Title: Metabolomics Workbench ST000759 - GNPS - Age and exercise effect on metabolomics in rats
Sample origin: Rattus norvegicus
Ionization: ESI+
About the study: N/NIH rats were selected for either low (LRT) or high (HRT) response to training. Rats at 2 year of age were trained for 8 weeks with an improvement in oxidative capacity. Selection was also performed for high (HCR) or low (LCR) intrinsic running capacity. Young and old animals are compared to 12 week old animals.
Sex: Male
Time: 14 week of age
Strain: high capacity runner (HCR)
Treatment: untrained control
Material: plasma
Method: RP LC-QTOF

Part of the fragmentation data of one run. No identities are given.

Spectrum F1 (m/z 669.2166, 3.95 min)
(59.0622 28%)
(219.1751 68%)
(237.1839 3%)
(279.0915 39%)
(413.2556 11%)
(413.2782 4%)
(414.9463 4%)
(465.2484 3%)
(535.1719 6%)
(596.3647 27%)
(607.2171 4%)
(609.1420 4%)
(609.2621 7%)
(609.2744 4%)
(609.3040 9%)
(609.3882 8%)
(633.2880 5%)
(669.2141 100%)

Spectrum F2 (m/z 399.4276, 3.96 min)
(57.0730 3%)
(59.0618 2%)
(88.1134 100%)
(101.0974 5%)
(102.1291 3%)
(199.0739 15%)
(203.0676 3%)
(243.1020 2%)
(256.9653 5%)
(296.2920 4%)
(299.1643 27%)
(301.1302 3%)
(312.1915 5%)
(338.9654 11%)
(339.0115 5%)
(381.3206 7%)
(382.2692 3%)
(399.4278 29%)

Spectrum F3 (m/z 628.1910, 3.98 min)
(207.0324 9%)
(223.0636 20%)
(238.1514 10%)
(266.9956 16%)
(281.0487 30%)
(297.0801 15%)
(341.0157 18%)
(355.0702 94%)
(371.0971 94%)
(414.2683 11%)
(429.0752 12%)
(445.1175 29%)
(517.2562 8%)
(546.3479 19%)
(593.1594 21%)
(611.2894 25%)
(611.3130 10%)
(628.1877 100%)

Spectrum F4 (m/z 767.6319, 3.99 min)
(59.0517 1%)
(117.0914 4%)
(175.1324 8%)
(233.1750 7%)
(291.2151 5%)
(349.2590 1%)
(483.3498 100%)
(750.6029 33%)
(767.6282 66%)

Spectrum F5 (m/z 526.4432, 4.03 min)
(88.1136 47%)
(133.0882 6%)
(136.0495 3%)
(184.0737 5%)
(185.0759 2%)
(186.0789 4%)
(327.1959 9%)
(341.1815 6%)
(413.2687 9%)
(473.4220 3%)
(491.4414 6%)
(508.3440 4%)
(508.3638 3%)
(508.4172 4%)
(509.4024 6%)
(509.4222 2%)
(509.4425 5%)
(526.4392 100%)

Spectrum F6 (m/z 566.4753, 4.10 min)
(88.1130 36%)
(175.1508 1%)
(369.3504 19%)
(419.3500 2%)
(445.3788 1%)
(461.3510 1%)
(479.3632 2%)
(479.3797 2%)
(531.4385 1%)
(548.3838 2%)
(548.4199 1%)
(566.4744 100%)

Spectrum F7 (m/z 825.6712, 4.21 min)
(117.0910 4%)
(175.1321 8%)
(233.1744 6%)
(291.2156 5%)
(349.2578 3%)
(407.2979 1%)
(541.3922 100%)
(808.6445 36%)
(825.6716 78%)

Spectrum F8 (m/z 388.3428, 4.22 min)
(55.0596 2%)
(57.0751 3%)
(71.0874 3%)
(83.0517 3%)
(88.1131 2%)
(101.0610 8%)
(111.0426 14%)
(113.1308 2%)
(129.0542 44%)
(147.0664 13%)
(241.1764 14%)
(259.1870 23%)
(259.2180 2%)
(328.0814 3%)
(353.2238 1%)
(371.2180 4%)
(371.3149 100%)
(388.3430 20%)

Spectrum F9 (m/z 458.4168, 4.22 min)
(88.1126 98%)
(107.0809 4%)
(109.1045 4%)
(155.0344 4%)
(161.1307 6%)
(173.0436 9%)
(174.0420 15%)
(241.0089 4%)
(271.2389 4%)
(286.1693 8%)
(292.0983 6%)
(338.2071 11%)
(397.2974 19%)
(398.2925 100%)
(416.2945 5%)
(423.3653 12%)
(441.3220 13%)
(458.4182 96%)

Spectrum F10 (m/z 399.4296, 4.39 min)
(57.0728 3%)
(59.0635 2%)
(88.1127 100%)
(199.0734 8%)
(256.9613 3%)
(299.1619 13%)
(304.3036 2%)
(312.3300 2%)
(325.2681 2%)
(338.3418 2%)
(338.9558 6%)
(338.9756 2%)
(339.1604 2%)
(339.3434 19%)
(381.2881 2%)
(381.3123 5%)
(382.3774 2%)
(399.4293 39%)

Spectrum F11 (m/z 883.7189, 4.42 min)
(117.0910 3%)
(175.1317 7%)
(233.1725 6%)
(291.2156 4%)
(349.2580 3%)
(407.2978 2%)
(599.4319 100%)
(866.6849 36%)
(883.7125 93%)

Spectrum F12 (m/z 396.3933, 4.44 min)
(59.0633 100%)
(88.1127 1%)
(284.1646 1%)
(321.3121 1%)
(338.3399 10%)
(351.3414 2%)
(396.3926 73%)

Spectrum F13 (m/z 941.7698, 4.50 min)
(117.0911 3%)
(175.1326 6%)
(233.1736 6%)
(291.2139 4%)
(349.2573 3%)
(407.2985 2%)
(465.3370 2%)
(657.4718 100%)
(924.7253 31%)

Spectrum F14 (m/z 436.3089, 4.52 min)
(71.0868 3%)
(98.9790 3%)
(113.1326 3%)
(149.0231 80%)
(167.0347 15%)
(261.1514 7%)
(279.1599 12%)
(295.1827 1%)
(372.2553 2%)
(374.2681 10%)
(376.2859 100%)
(391.2838 90%)
(394.2794 2%)
(418.3376 2%)
(418.3860 1%)
(419.1611 17%)
(419.3054 3%)

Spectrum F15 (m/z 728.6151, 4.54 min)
(71.0866 1%)
(113.1328 5%)
(121.0372 1%)
(149.0224 31%)
(167.0330 10%)
(261.1496 5%)
(279.1564 8%)
(338.3426 2%)
(391.2835 100%)
(684.2751 1%)
(711.3327 1%)
(711.5435 1%)
(728.6155 12%)

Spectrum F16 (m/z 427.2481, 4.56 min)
(88.1140 2%)
(164.9856 10%)
(176.9883 1%)
(179.0008 16%)
(180.9797 1%)
(192.9803 1%)
(194.9967 1%)
(247.0634 8%)
(261.0785 3%)
(263.0553 1%)
(329.1409 2%)
(427.2489 100%)

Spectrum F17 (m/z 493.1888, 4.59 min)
(102.1296 17%)
(103.1339 4%)
(147.1157 2%)
(159.0807 5%)
(187.0295 2%)
(223.0517 24%)
(241.0579 3%)
(271.2036 4%)
(279.1168 3%)
(287.0222 2%)
(335.1776 3%)
(377.0903 4%)
(378.0828 2%)
(433.1508 5%)
(437.1236 3%)
(476.2228 2%)
(476.2993 2%)
(493.1880 100%)

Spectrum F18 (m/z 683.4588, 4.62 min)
(223.0509 1%)
(272.2072 1%)
(335.1773 2%)
(336.1780 2%)
(337.1829 1%)
(454.1199 2%)
(455.1299 2%)
(509.1849 2%)
(510.1873 9%)
(511.1897 12%)
(565.2538 2%)
(566.2487 6%)
(567.2515 14%)
(621.3090 3%)
(622.3110 16%)
(623.3134 100%)
(666.4208 1%)
(683.4595 13%)

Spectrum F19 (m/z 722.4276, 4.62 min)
(60.0838 1%)
(100.1131 1%)
(101.1107 1%)
(102.1291 37%)
(509.1826 1%)
(565.2447 1%)
(621.3063 15%)
(623.3130 1%)
(720.1276 1%)
(722.4240 100%)

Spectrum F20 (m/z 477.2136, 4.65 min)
(57.0734 2%)
(147.1162 2%)
(159.0803 3%)
(193.0413 2%)
(205.0403 2%)
(213.1642 4%)
(215.1428 10%)
(223.0521 15%)
(241.0610 2%)
(243.1750 4%)
(271.2053 16%)
(279.1144 25%)
(297.1238 2%)
(305.0325 15%)
(335.1768 54%)
(361.0963 35%)
(417.1581 100%)
(477.2166 6%)

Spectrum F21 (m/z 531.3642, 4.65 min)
(59.0630 47%)
(119.0882 36%)
(147.0198 40%)
(321.0229 17%)
(321.0373 25%)
(377.0851 100%)
(397.1848 25%)
(433.1328 6%)
(433.1609 74%)
(489.2075 28%)
(489.2381 72%)

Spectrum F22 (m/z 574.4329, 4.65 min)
(102.1281 35%)
(158.1156 4%)
(161.1301 6%)
(411.3680 14%)
(413.2710 14%)
(427.3045 41%)
(455.3374 11%)
(501.2591 7%)
(501.2819 30%)
(521.4438 11%)
(557.3370 100%)
(574.4299 97%)

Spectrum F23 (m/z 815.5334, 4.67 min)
(184.0758 27%)
(194.1155 9%)
(195.1365 7%)
(195.1710 5%)
(219.1638 5%)
(219.1742 24%)
(334.1652 9%)
(552.3412 12%)
(552.3664 6%)
(622.2861 9%)
(643.2672 4%)
(643.2917 45%)
(695.2165 25%)
(719.2595 16%)
(719.2784 23%)
(755.2959 7%)
(755.3482 10%)
(815.5254 100%)

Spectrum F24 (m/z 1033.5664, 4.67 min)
(413.2651 41%)
(643.2885 84%)
(1033.5632 100%)

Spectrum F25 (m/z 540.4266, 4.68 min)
(133.0656 12%)
(177.0922 72%)
(225.0600 3%)
(327.1811 17%)
(327.1953 7%)
(372.9764 3%)
(505.4606 3%)
(523.0977 4%)
(523.1204 4%)
(538.6959 5%)
(540.4250 100%)

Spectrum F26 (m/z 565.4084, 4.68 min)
(159.0800 2%)
(175.0142 1%)
(205.0415 2%)
(213.1655 1%)
(215.1429 4%)
(223.0513 22%)
(241.0627 2%)
(243.1760 1%)
(271.2058 6%)
(279.1144 16%)
(297.1256 3%)
(335.1770 10%)
(377.0904 1%)
(397.0596 6%)
(413.3263 2%)
(431.3344 2%)
(453.1222 29%)
(509.1829 100%)

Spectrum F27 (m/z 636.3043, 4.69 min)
(219.1671 5%)
(509.1955 17%)
(522.9428 11%)
(556.4508 15%)
(563.2501 8%)
(565.2366 43%)
(619.2888 81%)
(621.3086 100%)

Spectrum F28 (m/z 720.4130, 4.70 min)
(83.0876 1%)
(100.1132 14%)
(184.0724 1%)
(509.1821 1%)
(565.2450 1%)
(621.3049 10%)
(720.4091 100%)

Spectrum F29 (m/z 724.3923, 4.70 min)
(60.0853 2%)
(102.1288 70%)
(103.1319 25%)
(104.1357 3%)
(336.1829 3%)
(510.1849 4%)
(565.2269 2%)
(566.2569 2%)
(567.2426 2%)
(621.3024 9%)
(622.3083 31%)
(623.3132 100%)
(667.1899 2%)
(683.2283 29%)

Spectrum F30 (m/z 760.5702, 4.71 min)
(139.0867 1%)
(139.1223 6%)
(140.0737 2%)
(140.1188 10%)
(184.0736 21%)
(185.0760 1%)
(643.2907 3%)
(678.7500 2%)
(758.1485 1%)
(760.5752 100%)

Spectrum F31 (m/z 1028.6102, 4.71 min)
(335.1733 1%)
(391.2809 2%)
(509.1818 5%)
(565.2449 9%)
(621.3043 100%)
(638.3300 41%)
(1028.6041 16%)

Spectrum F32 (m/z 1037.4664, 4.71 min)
(279.1186 2%)
(399.2490 14%)
(400.2576 24%)
(417.1721 17%)
(509.1976 18%)
(621.2981 100%)
(621.3293 7%)
(645.2845 14%)
(734.2567 4%)
(1037.4541 80%)

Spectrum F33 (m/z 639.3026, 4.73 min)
(215.1430 2%)
(223.0513 6%)
(224.0549 3%)
(271.2054 5%)
(272.2090 6%)
(279.1142 7%)
(280.1173 6%)
(335.1765 8%)
(336.1798 10%)
(453.1205 8%)
(454.1241 10%)
(509.1820 17%)
(510.1851 25%)
(565.2446 11%)
(566.2469 35%)
(621.3069 9%)
(622.3083 100%)
(623.9454 3%)

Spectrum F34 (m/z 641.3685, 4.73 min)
(223.0511 1%)
(224.0552 1%)
(272.2086 1%)
(280.1168 1%)
(281.1191 1%)
(336.1791 2%)
(337.1834 2%)
(338.1854 1%)
(454.1238 1%)
(455.1249 3%)
(456.1299 3%)
(510.1868 2%)
(511.1889 11%)
(512.1917 15%)
(567.2513 5%)
(568.2548 16%)
(623.3129 5%)
(624.3159 100%)

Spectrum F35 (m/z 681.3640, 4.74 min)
(213.1631 1%)
(215.1427 3%)
(223.0514 7%)
(241.0617 1%)
(241.1949 2%)
(243.1733 2%)
(271.2054 9%)
(279.1140 10%)
(297.1241 1%)
(335.1768 15%)
(397.0593 3%)
(453.1208 15%)
(509.1824 42%)
(565.2452 47%)
(619.3246 2%)
(621.3062 100%)
(622.3180 2%)
(681.3696 10%)

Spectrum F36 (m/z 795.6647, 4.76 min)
(117.0916 5%)
(175.1328 9%)
(184.0751 1%)
(233.1734 7%)
(291.2146 4%)
(349.2626 2%)
(483.3510 100%)
(554.2471 1%)
(610.3008 1%)
(735.2518 4%)
(778.6333 33%)
(795.6628 68%)

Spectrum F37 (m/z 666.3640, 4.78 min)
(223.0517 1%)
(271.2050 1%)
(279.1132 2%)
(335.1764 2%)
(433.1534 3%)
(453.1207 3%)
(509.1833 12%)
(565.2441 9%)
(621.3075 100%)
(666.3644 96%)

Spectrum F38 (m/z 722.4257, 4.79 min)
(60.0837 1%)
(100.1129 1%)
(101.1119 1%)
(102.1291 33%)
(509.1838 1%)
(565.2484 1%)
(621.3061 16%)
(623.3171 1%)
(720.1167 1%)
(722.4246 100%)

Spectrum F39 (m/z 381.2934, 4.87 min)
(88.1145 4%)
(102.1286 6%)
(172.9431 8%)
(195.1227 3%)
(196.1234 3%)
(200.9732 3%)
(214.9886 4%)
(216.9610 4%)
(260.9188 3%)
(260.9559 16%)
(280.0952 4%)
(321.2084 4%)
(336.3312 3%)
(363.2419 3%)
(364.3046 4%)
(364.3275 4%)
(364.3611 4%)
(381.2976 100%)

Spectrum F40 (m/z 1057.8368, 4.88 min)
(117.0922 1%)
(175.1334 3%)
(233.1737 3%)
(291.2192 2%)
(349.2597 2%)
(407.2940 1%)
(437.3387 1%)
(465.3410 2%)
(523.3791 2%)
(621.3037 2%)
(622.3075 3%)
(643.3109 1%)
(666.3699 3%)
(667.3636 4%)
(708.4124 4%)
(773.5578 66%)
(1040.8126 19%)
(1057.8391 100%)

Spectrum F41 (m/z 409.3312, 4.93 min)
(57.0719 6%)
(71.0864 6%)
(113.1338 5%)
(149.0226 100%)
(150.0263 39%)
(151.0736 6%)
(163.0772 8%)
(165.0865 5%)
(167.0333 11%)
(168.0381 9%)
(177.0901 7%)
(265.1830 5%)
(279.1585 5%)
(279.1964 9%)
(280.1618 12%)
(350.3465 5%)
(392.2871 50%)
(409.3316 50%)

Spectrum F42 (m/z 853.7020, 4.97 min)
(117.0907 4%)
(175.1313 7%)
(233.1745 6%)
(291.2141 5%)
(349.2542 3%)
(407.2971 1%)
(541.3920 100%)
(576.4996 3%)
(836.6758 37%)
(853.7036 87%)

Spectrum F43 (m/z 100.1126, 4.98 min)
(53.0410 3%)
(55.0577 100%)
(58.0685 2%)
(83.0883 69%)
(100.1148 74%)

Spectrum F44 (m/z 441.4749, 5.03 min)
(59.0610 1%)
(87.0451 1%)
(88.1136 100%)
(89.0178 1%)
(129.0568 2%)
(315.1674 1%)
(321.2135 2%)
(354.2024 2%)
(354.3578 2%)
(354.3831 3%)
(358.1781 2%)
(383.3028 3%)
(383.3122 3%)
(423.3733 3%)
(424.3625 3%)
(441.4770 58%)

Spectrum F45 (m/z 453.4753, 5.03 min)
(59.0622 6%)
(83.0884 13%)
(88.1164 32%)
(100.1145 57%)
(102.1266 13%)
(239.1493 23%)
(240.1518 13%)
(325.1705 7%)
(331.1573 3%)
(354.3748 80%)
(393.1866 29%)
(393.3098 7%)
(453.4774 100%)

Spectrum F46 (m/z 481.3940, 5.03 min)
(88.1129 8%)
(89.1179 12%)
(132.1387 2%)
(139.0759 7%)
(164.1505 4%)
(224.0670 2%)
(257.0005 3%)
(290.2794 3%)
(298.0861 2%)
(307.3177 4%)
(308.3005 7%)
(413.2768 4%)
(418.3883 3%)
(428.3460 4%)
(428.3634 2%)
(446.3709 100%)
(464.3897 8%)
(481.3999 52%)

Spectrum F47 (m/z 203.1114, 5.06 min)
(82.9979 85%)
(101.0088 100%)
(101.9494 8%)
(102.0884 23%)
(143.0212 9%)
(143.0541 52%)
(159.0847 5%)
(173.1027 7%)
(203.1097 66%)

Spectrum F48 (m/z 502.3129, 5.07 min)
(88.1142 35%)
(111.0947 1%)
(449.3934 12%)
(485.2888 9%)
(485.3472 8%)
(502.3148 100%)

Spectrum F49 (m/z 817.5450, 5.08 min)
(163.1120 5%)
(179.1053 5%)
(184.0732 1%)
(219.1739 19%)
(308.1231 1%)
(346.1766 2%)
(364.1860 5%)
(452.2169 1%)
(470.2281 10%)
(526.2888 9%)
(564.3442 1%)
(576.2635 6%)
(582.3527 3%)
(632.3279 15%)
(688.3927 48%)
(744.4551 20%)
(800.5177 12%)
(817.5422 100%)

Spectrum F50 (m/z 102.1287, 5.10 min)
(53.0050 1%)
(57.0729 1%)
(58.0680 2%)
(59.9099 1%)
(60.0473 46%)
(60.0843 35%)
(72.0823 1%)
(74.0981 1%)
(102.1288 100%)

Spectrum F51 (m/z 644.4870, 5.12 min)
(89.0607 2%)
(133.0849 3%)
(177.1106 3%)
(221.1332 1%)
(309.1937 2%)
(313.2651 1%)
(343.2152 1%)
(371.2218 1%)
(371.2461 1%)
(415.2681 1%)
(439.3771 1%)
(459.2735 15%)
(459.2940 4%)
(461.3155 1%)
(609.4655 2%)
(609.5018 2%)
(627.4747 4%)
(644.4896 100%)

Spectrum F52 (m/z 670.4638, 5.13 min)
(100.1117 4%)
(119.0837 25%)
(119.0974 4%)
(135.0813 5%)
(239.2434 4%)
(280.1080 6%)
(281.1365 6%)
(355.2861 4%)
(385.2990 24%)
(501.3371 13%)
(501.3543 4%)
(519.3612 50%)
(519.3981 4%)
(635.4944 5%)
(653.3717 20%)
(653.4207 66%)
(653.4638 90%)
(670.4700 100%)

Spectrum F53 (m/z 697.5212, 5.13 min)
(514.4558 15%)
(638.4484 25%)
(652.3782 1%)
(697.5136 100%)

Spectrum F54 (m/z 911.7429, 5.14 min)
(115.0753 1%)
(117.0895 3%)
(175.1325 8%)
(233.1733 6%)
(291.2136 4%)
(349.2562 5%)
(407.2975 2%)
(465.3372 2%)
(599.4310 98%)
(894.7146 39%)
(911.7418 100%)

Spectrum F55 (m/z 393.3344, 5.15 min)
(57.0721 6%)
(71.0877 3%)
(72.0914 2%)
(121.0269 3%)
(122.0335 2%)
(149.0232 100%)
(150.0258 92%)
(151.0280 45%)
(167.0334 9%)
(168.0374 13%)
(169.0381 9%)
(261.1430 2%)
(262.1523 4%)
(280.1578 5%)
(281.1642 8%)
(310.1451 2%)
(332.9386 3%)
(393.3335 66%)

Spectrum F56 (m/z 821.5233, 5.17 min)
(184.0694 9%)
(219.1757 61%)
(368.1818 10%)
(431.2450 9%)
(512.2883 16%)
(530.2809 27%)
(540.4590 7%)
(566.3211 8%)
(568.3281 16%)
(586.3320 10%)
(638.4821 25%)
(717.3936 11%)
(723.5406 22%)
(748.4487 38%)
(762.4642 39%)
(786.5144 19%)
(804.4910 27%)
(804.5150 100%)

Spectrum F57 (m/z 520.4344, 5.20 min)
(88.1136 54%)
(102.1286 13%)
(104.1093 7%)
(108.0484 10%)
(130.1607 12%)
(152.0397 21%)
(161.1307 10%)
(184.0727 19%)
(239.2325 6%)
(257.2244 6%)
(351.2888 50%)
(369.2986 20%)
(369.3523 100%)
(414.2692 11%)
(502.3304 6%)
(503.3664 27%)
(503.3886 10%)
(520.4372 82%)

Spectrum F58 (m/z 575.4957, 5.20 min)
(81.0697 66%)
(185.1204 70%)
(394.2677 64%)
(407.1992 52%)
(413.2697 100%)
(453.8321 41%)
(476.1995 56%)
(513.2849 58%)
(573.6459 77%)

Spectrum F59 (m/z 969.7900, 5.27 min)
(117.0914 2%)
(175.1322 5%)
(233.1733 5%)
(291.2133 3%)
(349.2593 3%)
(407.2990 2%)
(465.3406 2%)
(523.3825 1%)
(657.4717 86%)
(952.7592 28%)
(969.7838 100%)

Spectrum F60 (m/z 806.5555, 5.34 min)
(184.0722 11%)
(185.0739 1%)
(414.2583 1%)
(414.2754 1%)
(415.2719 1%)
(441.2934 1%)
(537.3329 1%)
(550.3428 1%)
(588.3401 1%)
(606.4082 1%)
(660.4608 1%)
(661.4637 12%)
(662.4659 1%)
(665.4559 1%)
(706.4558 1%)
(724.5438 1%)
(760.5299 2%)
(806.5510 100%)

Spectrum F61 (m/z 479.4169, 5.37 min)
(88.1135 100%)
(89.1168 22%)
(363.3210 1%)
(413.2701 1%)
(419.1600 2%)
(419.3015 1%)
(419.3499 5%)
(433.3689 5%)
(461.3486 1%)

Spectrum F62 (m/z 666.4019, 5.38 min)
(225.0735 2%)
(271.2031 1%)
(415.1765 4%)
(453.1211 2%)
(509.1873 2%)
(523.2116 7%)
(565.2323 3%)
(579.2879 1%)
(593.2823 1%)
(608.4809 1%)
(621.3398 100%)
(631.4975 2%)
(649.3372 26%)
(666.4037 17%)

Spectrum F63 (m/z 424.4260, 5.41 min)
(59.0624 57%)
(85.1032 2%)
(88.1116 4%)
(89.0610 11%)
(133.0867 22%)
(149.0229 4%)
(151.0993 5%)
(177.1121 8%)
(195.1245 4%)
(222.0240 4%)
(239.1492 100%)
(250.2559 3%)
(295.1079 5%)
(325.2870 13%)
(355.2516 23%)
(364.2567 44%)
(407.3319 47%)
(424.4235 43%)

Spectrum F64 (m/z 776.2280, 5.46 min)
(184.0724 7%)
(223.0639 6%)
(266.9965 7%)
(281.0488 16%)
(297.0792 5%)
(341.0176 14%)
(355.0692 32%)
(371.0998 35%)
(389.1068 3%)
(415.0394 3%)
(429.0846 19%)
(445.1175 19%)
(503.1034 14%)
(593.4520 10%)
(717.4282 4%)
(717.4507 4%)
(741.1860 15%)
(776.2261 100%)

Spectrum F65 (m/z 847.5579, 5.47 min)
(184.0721 5%)
(219.1747 6%)
(334.1749 3%)
(552.3159 3%)
(552.3421 18%)
(574.2349 3%)
(630.3245 4%)
(662.3425 3%)
(686.3798 3%)
(770.5067 21%)
(774.4637 9%)
(787.5120 9%)
(788.4772 3%)
(789.5357 5%)
(802.5428 3%)
(830.5212 18%)
(830.5505 6%)
(847.5513 100%)

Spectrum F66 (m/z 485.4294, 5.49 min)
(59.0640 45%)
(88.1170 4%)
(397.2778 4%)
(467.3482 19%)
(485.4266 100%)

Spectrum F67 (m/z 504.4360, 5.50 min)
(114.0663 4%)
(149.0254 3%)
(167.0363 1%)
(391.2871 8%)
(391.3097 1%)
(414.2458 2%)
(446.3777 3%)
(469.2627 2%)
(469.3627 13%)
(504.4321 100%)

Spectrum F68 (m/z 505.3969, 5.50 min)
(59.0633 36%)
(115.0864 3%)
(123.1152 1%)
(165.0856 1%)
(325.2380 2%)
(400.9858 1%)
(470.3426 2%)
(470.3778 3%)
(505.3971 100%)

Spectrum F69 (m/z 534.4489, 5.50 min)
(88.0766 2%)
(88.1136 75%)
(102.1288 1%)
(143.1220 1%)
(143.1482 1%)
(144.1142 1%)
(397.0486 1%)
(474.3549 1%)
(534.4506 100%)

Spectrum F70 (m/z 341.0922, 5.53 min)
(59.0636 1%)
(88.1122 10%)
(142.0777 5%)
(152.0574 12%)
(152.0638 7%)
(160.9954 1%)
(165.0709 7%)
(228.0956 2%)
(229.0374 11%)
(254.1628 2%)
(324.2086 8%)
(341.0900 100%)

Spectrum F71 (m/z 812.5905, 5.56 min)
(184.0716 14%)
(752.5072 4%)
(754.5318 100%)
(806.5051 2%)
(812.5875 30%)

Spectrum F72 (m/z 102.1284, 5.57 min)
(53.0056 1%)
(57.0724 1%)
(58.0672 3%)
(60.0477 49%)
(60.0843 35%)
(74.0982 1%)
(102.1291 100%)

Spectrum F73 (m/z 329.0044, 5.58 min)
(98.9851 100%)
(133.0975 5%)
(174.9922 43%)
(176.9913 30%)
(251.0031 26%)
(252.9990 40%)
(270.1500 4%)
(329.0023 81%)

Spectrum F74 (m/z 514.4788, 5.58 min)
(88.0792 2%)
(88.1138 96%)
(100.1141 12%)
(119.0829 6%)
(132.1369 2%)
(133.0874 4%)
(212.2364 4%)
(327.1931 12%)
(328.1996 4%)
(329.1919 4%)
(329.2118 3%)
(367.1864 6%)
(413.2647 18%)
(415.1985 7%)
(415.2219 12%)
(454.3539 3%)
(497.4398 7%)
(514.4827 100%)
